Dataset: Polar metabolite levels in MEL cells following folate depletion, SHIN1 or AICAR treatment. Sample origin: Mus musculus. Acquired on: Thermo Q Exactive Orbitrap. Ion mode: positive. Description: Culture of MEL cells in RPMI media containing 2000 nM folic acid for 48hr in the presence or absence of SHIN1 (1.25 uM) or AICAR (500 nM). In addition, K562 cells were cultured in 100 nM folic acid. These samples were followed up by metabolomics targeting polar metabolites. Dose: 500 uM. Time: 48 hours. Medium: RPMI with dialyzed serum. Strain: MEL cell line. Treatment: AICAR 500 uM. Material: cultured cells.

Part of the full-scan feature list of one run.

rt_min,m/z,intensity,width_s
3.32,126.055,4.9e5,14
3.32,192.101,4.8e5,10
3.32,486.089,4.0e5,10
3.32,385.161,3.5e5,10
3.34,500.179,2.3e6,9
3.34,285.072,1.5e6,22
3.34,381.119,1.3e6,12
3.34,192.097,9.7e5,7
3.34,508.165,7.6e5,8
3.34,499.182,6.2e5,9
3.34,427.161,5.9e5,10
3.34,507.168,5.9e5,6
3.34,287.099,5.5e5,15
3.34,470.131,4.5e5,9
3.34,378.120,3.7e5,11
3.34,732.588,3.5e5,10
3.34,198.088,3.2e5,6
3.34,442.137,3.1e5,13
3.34,542.153,3.1e5,9
3.34,397.150,3.0e5,9
3.34,532.131,2.9e5,9
3.34,251.096,2.8e5,14
3.34,374.092,2.8e5,7
3.34,277.108,2.8e5,4
3.34,145.061,2.6e5,6
3.37,137.035,2.0e6,14
3.37,209.053,1.3e6,13
3.37,188.069,7.0e5,11
3.37,387.071,5.7e5,15
3.37,318.099,5.2e5,10
3.37,274.057,5.0e5,13
3.37,508.077,3.6e5,11
3.37,756.553,3.2e5,14
3.37,226.119,3.1e5,16
3.37,495.164,3.0e5,14
3.37,253.129,2.6e5,5
3.37,339.109,6.6e5,10
3.39,344.114,1.1e6,10
3.39,194.084,9.8e5,21
3.39,408.114,7.2e5,29
3.39,275.124,7.0e5,14
3.39,434.058,7.0e5,15
3.39,352.121,6.6e5,13
3.39,326.146,6.6e5,5
3.39,226.092,6.4e5,21
3.39,345.060,5.9e5,10
3.39,236.998,5.8e5,28
3.39,273.060,5.4e5,16
3.39,273.064,5.0e5,13
3.39,206.103,5.0e5,26
3.39,237.023,4.9e5,14
3.39,221.077,4.9e5,17
3.39,278.076,4.7e5,14
3.39,332.084,4.6e5,14
3.39,429.160,4.5e5,9
3.39,540.155,4.4e5,11
3.39,254.038,4.2e5,19
3.39,159.077,4.1e5,33
3.39,199.119,3.5e5,13
3.39,394.116,3.4e5,7
3.39,380.119,3.4e5,20
3.39,184.085,3.4e5,6
3.39,412.126,3.2e5,17
3.39,131.034,2.9e5,7
3.39,261.072,2.8e5,23
3.39,562.428,2.7e5,7
3.39,768.552,2.7e5,6
3.40,431.102,2.1e6,13
3.40,438.105,8.1e5,3
3.40,339.345,3.0e5,30
3.42,588.139,2.1e6,13
3.42,114.074,2.0e6,7
3.42,255.034,1.6e6,17
3.42,435.055,1.1e6,18
3.42,126.066,9.8e5,13
3.42,129.035,6.4e5,13
3.42,295.102,3.2e5,11
3.42,293.103,6.9e5,11
3.42,345.079,3.0e5,12
3.44,290.093,2.0e6,12
3.44,277.016,1.3e6,13
3.44,276.077,1.0e6,11
3.44,373.055,8.4e5,14
3.44,109.040,7.6e5,23
3.44,185.101,7.4e5,7
3.44,482.172,6.5e5,13
3.44,219.067,5.3e5,10
3.44,438.177,4.8e5,5
3.44,586.145,4.5e5,13
3.44,350.038,4.4e5,13
3.44,243.061,4.2e5,10
3.44,526.139,4.1e5,11
3.44,347.055,3.9e5,12
3.44,744.554,3.9e5,13
3.44,175.072,3.8e5,23
3.44,276.020,3.7e5,13
3.44,266.114,3.6e5,12
3.44,397.126,3.0e5,10
3.44,389.029,3.0e5,13
3.44,207.038,2.8e5,7
3.44,340.124,9.2e5,16
3.44,403.066,2.6e5,14
3.46,215.017,1.7e6,20
3.46,587.142,1.6e6,13
3.46,208.082,1.4e6,24
3.46,244.093,1.3e6,16
3.46,439.173,1.2e6,13
3.46,428.107,8.6e5,14
3.46,330.084,8.5e5,17
3.46,121.076,7.5e5,20
3.46,139.087,6.6e5,17
3.46,404.103,6.0e5,12
3.46,205.082,5.9e5,28
3.46,213.124,4.7e5,14
3.46,165.014,4.5e5,11
3.46,396.130,4.3e5,13
3.46,256.093,3.9e5,14
3.46,159.046,3.6e5,13
3.46,232.045,3.3e5,16
3.46,451.007,3.2e5,14
3.46,274.065,2.8e5,10
3.46,303.071,2.7e5,16
3.46,412.162,2.6e5,11
3.49,173.042,2.4e6,17
3.49,377.136,1.1e6,14
3.49,249.078,1.1e6,16
3.49,137.071,1.1e6,13
3.49,190.035,9.4e5,18
3.49,172.024,9.2e5,18
3.49,105.055,8.2e5,11
3.49,231.067,7.6e5,13
3.49,177.057,4.5e5,16
3.49,432.095,3.9e5,14
3.49,147.077,3.7e5,19
3.49,91.039,3.5e5,6
3.49,447.105,3.5e5,15
3.49,229.155,2.6e5,11
3.49,502.173,3.8e5,11
3.51,275.087,2.3e6,16
3.51,220.101,1.2e6,18
3.51,171.040,1.2e6,26
3.51,398.110,1.1e6,20
3.51,354.156,8.0e5,16
3.51,244.101,6.4e5,16
3.51,141.036,3.4e5,10
3.51,366.118,3.0e5,13
3.51,225.087,2.9e5,6
3.53,501.170,1.5e6,11
3.53,317.050,1.0e6,20
3.53,380.136,8.8e5,10
3.53,253.067,5.0e5,5
3.53,273.072,4.7e5,12
3.53,185.025,3.9e5,16
3.53,186.040,3.5e5,11
3.53,230.114,3.3e5,9
3.53,378.084,3.2e5,20
3.53,376.140,3.0e5,16
3.53,418.098,2.7e5,13
3.53,178.071,2.5e5,7
3.56,280.103,8.7e5,50
3.56,153.066,6.5e5,19
3.56,289.066,5.5e5,7
3.56,810.599,3.9e5,11
3.56,377.163,3.2e5,11
3.56,138.019,2.9e5,6
3.56,297.120,2.7e5,3
3.56,269.077,2.7e5,14
3.56,346.094,2.6e5,4
3.56,256.082,2.6e5,10
3.56,365.113,1.4e6,13
3.58,421.163,1.9e6,9
3.58,353.125,1.5e6,9
3.58,315.130,8.6e5,14
3.58,455.195,8.6e5,10
3.58,463.137,6.4e5,9
3.58,334.077,6.3e5,20
3.58,319.084,5.9e5,7
3.58,579.202,5.7e5,7
3.58,283.093,5.5e5,20
3.58,524.140,3.8e5,10
3.58,427.137,3.6e5,10
3.58,382.098,2.8e5,23
3.58,396.094,2.5e5,10
3.59,512.160,4.7e5,10
3.59,364.116,3.9e5,13
3.61,186.090,1.6e6,14
3.61,429.149,1.1e6,8
3.61,387.151,8.4e5,6
3.61,193.078,6.9e5,17
3.61,371.126,6.0e5,10
3.61,564.120,5.5e5,9
3.61,420.166,4.5e5,7
3.61,317.098,4.0e5,33
3.61,342.147,3.3e5,3
3.61,768.589,2.9e5,7
3.61,379.140,2.8e5,13
3.61,300.055,2.7e5,6
3.61,458.095,3.7e5,10
3.63,113.061,9.4e5,14
3.63,113.057,6.9e5,13
3.63,525.137,6.8e5,12
3.63,217.119,6.8e5,10
3.63,242.064,6.3e5,16
3.63,109.076,4.4e5,21
3.63,298.109,4.2e5,9
3.63,289.066,3.9e5,16
3.63,199.035,3.8e5,24
3.63,397.114,3.7e5,18
3.63,305.098,3.1e5,4
3.63,114.055,2.7e5,9
3.65,318.082,2.0e6,31
3.65,232.155,1.2e6,23
3.65,114.077,9.0e5,16
3.65,359.076,6.9e5,9
3.65,414.105,3.6e5,13
3.65,221.085,3.3e5,17
3.65,272.106,3.0e5,7
3.65,304.145,3.0e5,9
3.65,377.146,2.9e5,19
3.66,299.105,1.7e6,10
3.68,216.020,8.6e5,11
3.68,82.053,7.5e5,14
3.68,81.045,4.0e5,10
3.68,312.110,3.3e5,21
3.68,341.097,2.7e5,4
3.70,305.142,1.2e6,12
3.70,126.055,1.1e6,17
3.70,299.135,6.3e5,10
3.70,233.121,5.7e5,11
3.72,119.126,6.4e5,13
3.72,160.108,6.0e5,14
3.72,91.717,5.6e5,21
3.72,773.624,5.4e5,6
3.72,191.049,3.6e5,13
3.72,420.114,2.8e5,4
3.75,113.079,1.5e6,6
3.75,113.063,1.2e6,19
3.75,113.081,1.1e6,7
3.75,113.083,1.0e6,6
3.75,157.078,1.0e6,16
3.75,152.071,9.1e5,14
3.75,365.091,5.1e5,4
3.75,747.574,4.0e5,6
3.75,324.093,3.1e5,4
3.75,243.061,3.0e5,23
3.75,263.096,2.8e5,13
3.75,320.117,2.6e5,14
3.77,113.040,2.3e6,4
3.77,113.077,1.9e6,16
3.77,257.094,6.0e5,10
3.80,156.077,2.2e6,20
3.80,364.088,2.1e6,21
3.80,319.114,1.6e6,23
3.80,91.717,4.4e5,7
3.80,271.075,4.3e5,18
3.80,476.104,3.9e5,13
3.80,348.064,3.1e5,19
3.80,301.056,2.7e5,9
3.82,262.092,1.9e6,18
3.82,99.055,1.2e6,11
3.82,369.043,5.3e5,18
3.82,785.652,3.8e5,6
3.82,123.055,3.6e5,33
3.82,126.066,3.5e5,6
3.82,216.051,3.3e5,17
3.82,224.067,3.3e5,7
3.82,224.077,3.1e5,23
3.82,358.075,2.9e5,7
3.82,154.050,2.6e5,9
3.82,341.097,2.6e5,11
3.82,267.050,2.1e6,34
3.82,342.140,4.6e5,13
3.84,347.061,2.0e6,20
3.84,125.071,1.7e6,16
3.84,241.093,1.2e6,14
3.84,118.050,1.0e6,27
3.84,412.109,5.9e5,21
3.84,121.040,5.7e5,20
3.84,184.072,4.3e5,17
3.84,772.585,3.3e5,19
3.84,763.596,3.1e5,30
3.84,189.104,2.9e5,9
3.87,260.124,1.2e6,20
3.87,375.121,1.1e6,10
3.87,303.083,9.4e5,10
3.87,170.093,8.5e5,16
3.87,241.082,7.5e5,16
3.87,145.061,7.1e5,13
3.87,159.077,7.1e5,40
3.87,197.056,6.1e5,19
3.87,144.982,5.4e5,33
3.87,113.024,4.6e5,10
3.87,773.625,4.2e5,27
3.87,180.095,4.1e5,6
3.87,200.056,4.0e5,39
3.87,128.107,3.7e5,24
3.87,277.103,3.6e5,34
3.87,337.132,3.5e5,10
3.87,526.141,3.1e5,15
3.87,129.066,3.1e5,27
3.87,318.130,3.0e5,13
3.87,116.071,2.8e5,17
3.87,228.098,2.8e5,19
3.87,294.119,2.8e5,17
3.87,409.153,2.7e5,7
3.87,382.115,2.7e5,4
3.87,329.116,2.6e5,13
3.87,361.105,2.6e5,10
3.89,150.113,1.9e6,14
3.89,174.076,1.1e6,16
3.89,441.143,4.5e5,10
3.89,104.107,3.9e5,31
3.89,173.056,3.7e5,23
3.89,229.155,3.4e5,26
3.89,146.981,2.7e5,13
3.89,374.124,2.5e5,10
3.92,185.056,1.9e6,16
3.92,113.075,5.9e5,6
3.92,339.345,4.1e5,27
3.92,72.044,3.2e5,6
3.92,242.082,3.1e5,9
3.92,130.159,2.9e5,17
3.92,255.038,2.9e5,14
3.94,201.051,1.5e6,23
3.94,186.076,1.2e6,19
3.94,218.080,1.0e6,16
3.94,230.066,4.3e5,24
3.94,272.096,4.2e5,19
3.94,721.594,2.6e5,17
3.94,321.056,1.7e6,14
3.94,320.060,4.7e5,13
3.96,180.078,1.8e6,14
3.96,243.079,1.0e6,14
3.96,204.087,8.0e5,31
3.96,151.080,6.0e5,24
3.96,775.641,4.7e5,33
3.96,234.134,4.3e5,36
3.96,225.087,4.2e5,30
3.96,200.103,3.7e5,33
3.96,246.061,2.9e5,30
3.96,770.606,2.7e5,11
3.96,277.119,2.7e5,23
3.99,248.077,1.4e6,21
3.99,203.067,1.4e6,17
3.99,153.066,1.3e6,17
3.99,321.082,1.3e6,61
3.99,171.040,1.3e6,36
3.99,256.093,8.9e5,36
3.99,220.045,6.4e5,26
3.99,156.066,5.1e5,21
3.99,279.159,4.2e5,26
3.99,748.615,4.1e5,34
3.99,158.009,4.0e5,20
3.99,785.589,3.8e5,40
3.99,313.103,3.7e5,21
3.99,808.585,3.4e5,29
3.99,747.574,3.4e5,16
3.99,810.600,3.3e5,26
3.99,703.575,3.3e5,30
3.99,244.043,2.9e5,17
3.99,266.025,2.8e5,23
3.99,404.147,1.3e6,12
3.99,343.114,6.8e5,25
3.99,266.104,2.7e5,17
4.01,249.108,2.2e6,30
4.01,158.191,9.4e5,33
4.01,231.061,4.6e5,26
4.01,116.034,4.2e5,10
4.01,814.633,4.1e5,31
4.01,707.542,3.7e5,21
4.01,403.151,3.6e5,11
4.01,332.096,3.3e5,16
4.01,292.103,3.0e5,28
4.01,198.088,3.0e5,11
4.01,783.573,2.8e5,30
4.01,394.146,2.7e5,10
4.02,339.112,5.8e5,24
4.03,228.062,1.2e6,34
4.03,189.087,8.0e5,27
4.06,289.103,6.1e5,31
4.06,143.062,3.4e5,10
4.06,285.061,3.1e5,39
4.06,250.112,2.6e5,20
4.08,219.114,1.1e6,21
4.08,162.040,9.5e5,39
4.08,202.035,6.6e5,21
4.08,330.082,4.5e5,50
4.08,114.055,3.8e5,33
4.08,227.066,3.4e5,21
4.08,362.038,3.3e5,16
4.08,409.127,2.9e5,19
4.08,213.051,2.6e5,30
4.11,250.092,2.3e6,33
4.11,213.087,1.6e6,26
4.11,274.104,1.5e6,20
4.11,206.083,1.4e6,27
4.11,227.103,9.3e5,26
4.11,115.050,8.0e5,14
4.11,207.088,7.0e5,20
4.11,74.060,3.0e5,7
